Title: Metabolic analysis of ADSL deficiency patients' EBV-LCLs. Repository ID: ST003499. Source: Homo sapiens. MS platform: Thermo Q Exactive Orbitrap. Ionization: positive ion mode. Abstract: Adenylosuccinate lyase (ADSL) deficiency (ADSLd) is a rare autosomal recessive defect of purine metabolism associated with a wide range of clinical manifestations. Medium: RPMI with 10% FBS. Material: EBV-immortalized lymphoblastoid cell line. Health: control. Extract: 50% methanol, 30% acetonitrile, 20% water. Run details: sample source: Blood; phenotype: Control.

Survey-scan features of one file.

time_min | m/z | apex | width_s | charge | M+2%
2.58 | 118.086 | 2.0e7 | 13 | 1 | -
2.58 | 125.071 | 1.2e7 | 5 | - | -
2.58 | 165.113 | 8.2e6 | 7 | 1 | -
2.58 | 167.093 | 6.3e6 | 4 | - | -
2.58 | 139.050 | 3.6e6 | 6 | - | -
2.58 | 121.040 | 3.0e6 | 5 | 1 | -
2.58 | 170.118 | 2.9e6 | 5 | - | -
2.58 | 161.071 | 2.5e6 | 5 | - | -
2.58 | 204.123 | 2.3e6 | 5 | - | -
2.58 | 298.097 | 2.1e6 | 5 | - | -
2.58 | 229.155 | 2.0e6 | 5 | - | -
2.58 | 210.079 | 1.6e6 | 5 | - | -
2.58 | 170.092 | 1.6e6 | 6 | - | -
2.58 | 188.128 | 1.5e6 | 5 | - | -
2.58 | 161.092 | 1.4e6 | 5 | - | -
2.61 | 271.075 | 1.2e7 | 6 | 1 | 4
2.61 | 188.092 | 7.3e6 | 6 | 1 | -
2.61 | 168.066 | 2.6e6 | 6 | - | -
2.61 | 150.055 | 1.3e6 | 8 | - | -
2.61 | 326.378 | 1.0e6 | 10 | 1 | -
2.65 | 246.170 | 5.6e6 | 9 | 1 | -
2.71 | 170.081 | 2.6e7 | 9 | 1 | -
2.71 | 152.071 | 1.9e6 | 14 | 1 | -
2.86 | 220.118 | 3.1e7 | 24 | 1 | 1
2.86 | 242.100 | 4.9e6 | 24 | 1 | -
2.86 | 150.112 | 2.8e6 | 13 | - | -
2.92 | 232.154 | 1.3e7 | 11 | 1 | 1
2.96 | 304.300 | 1.1e6 | 30 | 1 | -
3.05 | 144.982 | 6.0e6 | 77 | - | -
3.07 | 150.112 | 5.2e6 | 18 | 1 | -
3.11 | 180.102 | 2.7e6 | 11 | 1 | -
3.11 | 128.953 | 1.7e6 | 44 | - | -
3.15 | 268.104 | 1.1e7 | 11 | 1 | 1
3.17 | 148.097 | 9.6e5 | 48 | - | -
3.20 | 125.071 | 2.9e6 | 35 | - | -
3.22 | 101.071 | 1.1e7 | 28 | - | -
3.22 | 198.087 | 1.4e6 | 24 | 1 | 5
3.32 | 136.062 | 1.3e6 | 23 | 1 | -
3.34 | 136.048 | 1.0e6 | 5 | - | -
3.36 | 114.091 | 1.0e6 | 6 | - | -
3.47 | 114.066 | 6.6e7 | 13 | 1 | -
3.47 | 218.139 | 2.1e7 | 14 | 1 | 1
3.47 | 136.048 | 3.6e6 | 10 | 1 | -
3.49 | 227.125 | 3.1e6 | 9 | 1 | -
3.53 | 241.155 | 1.1e6 | 241 | 1 | -
3.57 | 88.076 | 1.1e6 | 54 | - | -
3.61 | 101.071 | 1.1e7 | 13 | - | -
3.70 | 166.086 | 2.7e7 | 16 | 1 | -
3.70 | 120.081 | 7.6e6 | 16 | 1 | -
3.72 | 101.071 | 1.1e7 | 8 | - | -
3.80 | 239.106 | 2.9e7 | 28 | 1 | 4
3.82 | 234.077 | 5.8e6 | 159 | 1 | -
3.82 | 261.088 | 5.8e6 | 28 | 1 | 5
3.95 | 137.046 | 1.1e7 | 14 | 1 | -
3.95 | 159.028 | 5.9e6 | 14 | 1 | -
3.95 | 132.102 | 4.9e6 | 8 | - | -
3.95 | 241.079 | 1.3e6 | 26 | - | -
3.97 | 171.113 | 9.3e6 | 102 | - | -
3.97 | 130.050 | 8.6e6 | 23 | 1 | 1
3.97 | 104.071 | 6.6e6 | 117 | - | -
3.97 | 219.097 | 4.0e6 | 30 | - | -
3.97 | 171.076 | 1.5e6 | 29 | - | -
3.97 | 148.097 | 1.2e6 | 33 | - | -
3.99 | 101.071 | 1.1e7 | 13 | - | -
3.99 | 276.101 | 1.5e6 | 16 | 1 | 4
4.03 | 144.102 | 1.2e6 | 18 | 1 | -
4.08 | 125.071 | 2.4e6 | 5 | - | -
4.10 | 112.051 | 3.0e6 | 15 | 1 | -
4.20 | 101.071 | 1.1e7 | 8 | - | -
4.26 | 132.102 | 8.1e7 | 16 | 1 | -
4.26 | 86.096 | 6.0e6 | 15 | - | -
4.26 | 144.982 | 5.2e6 | 9 | - | -
4.26 | 173.128 | 1.9e6 | 16 | - | -
4.29 | 88.076 | 1.5e6 | 24 | - | -
4.29 | 189.087 | 1.4e6 | 29 | 1 | -
4.35 | 101.071 | 1.1e7 | 10 | - | -
4.35 | 162.076 | 7.1e6 | 19 | 1 | -
4.35 | 83.060 | 6.7e6 | 14 | - | -
4.39 | 144.982 | 5.5e6 | 10 | - | -
4.39 | 119.090 | 2.1e6 | 5 | - | -
4.43 | 204.123 | 6.7e7 | 19 | 1 | 1
4.43 | 127.073 | 2.5e6 | 9 | 1 | -
4.45 | 83.060 | 6.5e6 | 10 | - | -
4.45 | 143.082 | 4.8e6 | 23 | - | -
4.45 | 146.980 | 2.6e6 | 29 | - | -
4.52 | 127.073 | 2.4e6 | 11 | 1 | -
4.58 | 118.083 | 1.2e6 | 14 | - | -
4.58 | 118.082 | 1.1e6 | 13 | - | -
4.60 | 86.096 | 4.8e6 | 9 | 1 | -
4.64 | 118.086 | 1.9e8 | 19 | 1 | -
4.64 | 139.050 | 1.3e6 | 8 | - | -
4.66 | 101.071 | 1.2e7 | 29 | - | -
4.66 | 83.060 | 8.0e6 | 30 | - | -
4.66 | 86.096 | 7.5e6 | 11 | 1 | -
4.66 | 144.982 | 6.0e6 | 18 | - | -
4.69 | 133.105 | 5.1e6 | 16 | 1 | -
4.69 | 125.071 | 2.7e6 | 38 | - | -
4.69 | 104.107 | 1.8e6 | 11 | 1 | -
4.69 | 269.088 | 1.4e6 | 16 | 1 | -
4.71 | 137.046 | 3.5e6 | 15 | 1 | -
4.71 | 291.070 | 3.2e6 | 15 | 1 | -
4.71 | 133.032 | 1.4e6 | 6 | - | -
4.73 | 123.055 | 1.2e6 | 19 | - | -
4.75 | 119.090 | 5.7e6 | 6 | - | -
4.81 | 133.106 | 2.1e6 | 6 | - | -
4.88 | 133.032 | 3.3e6 | 17 | 1 | 5
4.92 | 150.058 | 1.6e7 | 20 | - | -
4.94 | 144.982 | 5.9e6 | 48 | - | -
4.96 | 139.050 | 5.5e6 | 29 | 1 | -
4.98 | 125.071 | 3.0e6 | 53 | - | -
4.98 | 128.954 | 1.5e6 | 43 | - | -
5.05 | 104.107 | 1.1e6 | 23 | - | -
5.05 | 141.113 | 1.0e6 | 72 | - | -
5.07 | 101.071 | 1.1e7 | 23 | - | -
5.24 | 83.060 | 6.7e6 | 9 | - | -
5.24 | 205.097 | 2.0e6 | 19 | - | -
5.24 | 188.071 | 1.1e6 | 19 | 1 | -
5.38 | 128.954 | 1.8e6 | 25 | - | -
5.38 | 236.149 | 1.3e6 | 23 | 1 | -
5.40 | 83.060 | 7.0e6 | 10 | - | -
5.49 | 128.954 | 1.7e6 | 8 | - | -
5.51 | 83.060 | 5.9e6 | 11 | - | -
5.55 | 101.071 | 1.0e7 | 16 | - | -
5.55 | 141.114 | 1.0e6 | 32 | - | -
5.62 | 83.060 | 6.1e6 | 5 | - | -
5.64 | 128.954 | 1.8e6 | 21 | - | -
5.70 | 101.071 | 1.1e7 | 16 | - | -
5.72 | 166.098 | 6.3e6 | 123 | - | -
5.74 | 124.087 | 9.3e6 | 130 | - | -
5.74 | 144.982 | 6.2e6 | 32 | - | -
5.74 | 143.082 | 5.3e6 | 77 | - | -
5.74 | 146.980 | 2.6e6 | 72 | - | -
5.74 | 189.123 | 1.6e6 | 29 | - | -
5.74 | 148.097 | 1.5e6 | 20 | 1 | -
5.74 | 114.091 | 1.1e6 | 136 | - | -
5.87 | 193.118 | 2.7e6 | 18 | 1 | -
5.87 | 125.130 | 1.0e6 | 6 | - | -
5.89 | 174.039 | 1.0e6 | 18 | 1 | -
5.91 | 80.131 | 9.9e6 | 10 | - | -
5.99 | 118.086 | 2.3e7 | 29 | 1 | -
5.99 | 127.140 | 6.2e6 | 9 | 1 | -
5.99 | 72.081 | 1.1e6 | 11 | 1 | -
5.99 | 88.076 | 1.0e6 | 13 | - | -
6.06 | 126.137 | 1.2e8 | 19 | 1 | 1
6.06 | 167.163 | 3.8e6 | 19 | - | -
6.06 | 125.130 | 2.3e6 | 11 | - | -
6.06 | 146.980 | 2.1e6 | 16 | - | -
6.06 | 364.268 | 1.3e6 | 20 | 1 | -
6.06 | 198.124 | 1.1e6 | 21 | 1 | -
6.08 | 80.131 | 1.3e7 | 19 | 1 | -
6.12 | 125.130 | 2.0e6 | 8 | - | -
6.18 | 125.071 | 2.5e6 | 19 | - | -
6.20 | 101.071 | 1.0e7 | 29 | - | -
6.22 | 117.074 | 6.9e6 | 8 | - | -
6.22 | 170.092 | 3.7e6 | 30 | 1 | -
6.24 | 125.071 | 2.4e6 | 16 | - | -
6.27 | 83.060 | 7.5e6 | 42 | - | -
6.29 | 70.065 | 2.7e6 | 6 | - | -
6.29 | 88.076 | 1.3e6 | 41 | - | -
6.33 | 116.066 | 3.1e6 | 8 | - | -
6.33 | 116.057 | 1.7e6 | 11 | - | -
6.35 | 130.159 | 1.3e6 | 19 | - | -
6.37 | 116.071 | 5.1e8 | 9 | - | -
6.43 | 83.060 | 7.5e6 | 9 | - | -
6.46 | 83.060 | 7.2e6 | 4 | - | -
6.46 | 116.036 | 1.7e6 | 28 | - | -
6.46 | 116.104 | 1.6e6 | 8 | - | -
6.48 | 116.066 | 5.8e6 | 16 | - | -
6.48 | 116.064 | 2.1e6 | 13 | - | -
6.48 | 138.053 | 1.4e6 | 21 | - | -
6.50 | 118.075 | 3.3e6 | 25 | 1 | -
6.50 | 160.034 | 1.5e6 | 25 | - | -
6.52 | 116.071 | 7.4e8 | 8 | - | -
6.52 | 124.087 | 5.3e6 | 5 | - | -
6.54 | 70.065 | 7.6e6 | 5 | 1 | -
6.56 | 157.097 | 7.1e6 | 23 | 1 | -
6.56 | 116.067 | 6.7e6 | 16 | 1 | 2
6.56 | 116.058 | 3.3e6 | 15 | - | -
6.56 | 231.134 | 1.7e6 | 19 | 1 | -
6.58 | 117.074 | 4.2e7 | 12 | 1 | -
6.58 | 116.087 | 1.2e6 | 8 | - | -
6.60 | 70.065 | 7.6e6 | 19 | 1 | -
6.62 | 116.075 | 5.6e6 | 11 | 1 | 3
6.64 | 116.059 | 2.1e6 | 16 | - | -
6.64 | 116.078 | 1.6e6 | 10 | - | -
6.66 | 83.060 | 8.0e6 | 12 | - | -
6.66 | 327.158 | 6.8e6 | 15 | - | -
6.66 | 116.084 | 2.6e6 | 9 | - | -
6.66 | 116.076 | 1.9e6 | 9 | - | -
6.66 | 194.048 | 1.2e6 | 19 | - | -
6.66 | 104.107 | 1.1e6 | 14 | - | -
6.71 | 90.091 | 1.3e6 | 14 | 1 | -
6.77 | 117.068 | 1.8e6 | 15 | - | -
6.81 | 715.064 | 2.7e6 | 16 | 1 | 55
6.83 | 711.069 | 2.5e6 | 18 | 1 | -
6.83 | 709.072 | 1.4e6 | 18 | - | -
6.85 | 83.060 | 6.7e6 | 25 | - | -
6.85 | 713.067 | 3.3e6 | 16 | - | -
6.85 | 126.136 | 1.2e6 | 5 | - | -
7.02 | 158.092 | 2.9e6 | 8 | 1 | -
